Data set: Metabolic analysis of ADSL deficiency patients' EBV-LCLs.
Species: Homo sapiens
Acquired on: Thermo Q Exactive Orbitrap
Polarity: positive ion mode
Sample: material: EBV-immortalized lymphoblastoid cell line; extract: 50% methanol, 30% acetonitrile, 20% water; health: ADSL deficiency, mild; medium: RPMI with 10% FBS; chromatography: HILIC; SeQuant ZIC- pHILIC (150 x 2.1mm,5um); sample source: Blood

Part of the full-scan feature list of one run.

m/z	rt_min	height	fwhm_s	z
160.076	13.81	2.2e6	26	1
234.077	13.85	5.1e6	163	1
171.113	13.94	6.6e6	18	-
369.250	14.08	1.2e6	14	1
189.160	14.11	2.4e6	12	1
171.113	14.19	6.5e6	17	-
133.097	14.45	2.2e6	14	1
116.071	14.45	1.9e6	19	1
171.113	14.54	6.6e6	14	-
139.018	14.54	2.1e6	141	-
188.176	14.54	2.0e6	88	-
166.098	14.56	1.9e6	215	-
161.128	14.62	4.8e6	14	1
144.102	14.62	1.1e6	14	1
171.113	14.94	6.2e6	34	-
246.181	15.00	2.0e6	13	1
157.170	15.19	1.6e6	102	-
144.982	15.30	4.6e6	47	-
147.113	15.36	1.8e6	14	1
128.954	15.49	1.6e6	98	-
171.113	15.70	6.2e6	29	-
83.060	15.72	2.3e6	5	-
143.082	15.72	1.4e6	13	-
83.060	15.79	2.1e6	11	-
386.207	15.79	1.8e6	14	1
175.119	15.81	1.0e8	11	1
171.113	15.81	6.9e6	117	-
144.982	15.81	4.7e6	33	-
176.116	15.81	1.6e6	16	1
104.071	15.87	3.6e6	9	-
83.060	15.93	2.1e6	119	-
104.071	16.02	3.5e6	112	-
143.082	16.04	1.4e6	126	-
101.071	16.23	4.3e6	130	-
144.982	16.44	4.4e6	34	-
146.980	16.44	2.2e6	118	-
139.018	16.74	2.8e6	142	-
144.982	16.78	4.6e6	13	-
144.982	16.99	4.2e6	23	-
111.117	17.38	9.6e5	334	-
139.018	17.55	2.3e6	17	-
144.982	17.90	4.3e6	70	-
83.060	17.97	1.4e6	5	-
128.948	18.03	9.9e5	13	-
610.865	18.07	1.3e6	13	1
128.953	18.09	1.8e8	15	1
168.946	18.09	3.6e7	15	1
234.918	18.09	3.1e7	14	1
274.910	18.09	1.6e7	14	1
318.900	18.09	9.9e6	14	1
296.918	18.09	9.6e6	14	1
252.928	18.09	5.5e6	14	1
340.882	18.09	5.2e6	14	1
380.900	18.09	5.0e6	14	1
402.882	18.09	4.1e6	13	1
208.938	18.09	3.9e6	14	1
526.883	18.09	3.3e6	13	1
212.936	18.09	3.0e6	14	-
464.883	18.09	2.7e6	13	1
106.972	18.09	2.4e6	18	-
380.874	18.09	2.3e6	13	1
486.865	18.09	2.0e6	13	1
424.864	18.09	2.0e6	13	1
105.042	18.09	1.9e6	15	-
446.846	18.09	1.6e6	11	1
632.847	18.09	1.5e6	13	1
570.847	18.09	1.3e6	13	1
716.829	18.09	1.1e6	13	1
694.847	18.09	9.9e5	11	1
358.892	18.09	9.7e5	13	-
548.865	18.11	2.1e6	13	1
358.918	18.11	1.9e6	14	1
309.203	18.11	1.1e6	29	-
442.901	18.14	1.0e6	14	-
290.884	18.22	1.8e6	10	-
334.874	18.22	1.3e6	11	-
250.892	18.24	3.8e6	11	1
312.892	18.24	1.2e6	11	1
184.920	18.26	4.9e6	11	-
83.060	18.26	1.5e6	11	-
144.927	18.28	2.4e7	14	1
146.980	18.28	1.6e6	21	-
266.865	18.30	1.5e6	11	-
200.894	18.33	2.5e6	14	-
78.956	18.35	2.9e6	18	-
160.901	18.37	1.5e7	14	1
282.839	18.37	1.2e6	13	-
216.868	18.39	1.4e6	13	-
94.930	18.41	4.7e6	11	-
176.875	18.43	6.6e6	11	1
250.051	18.45	4.7e6	22	1
144.982	18.47	3.4e6	18	-
101.071	18.62	2.6e6	119	-
144.982	18.88	3.4e6	14	-
146.980	18.90	1.6e6	105	-
144.982	19.05	3.7e6	87	-
139.018	19.47	2.5e6	101	-
89.107	19.62	2.3e6	102	1
72.081	19.62	1.4e6	103	1
101.071	20.30	1.7e6	10	-
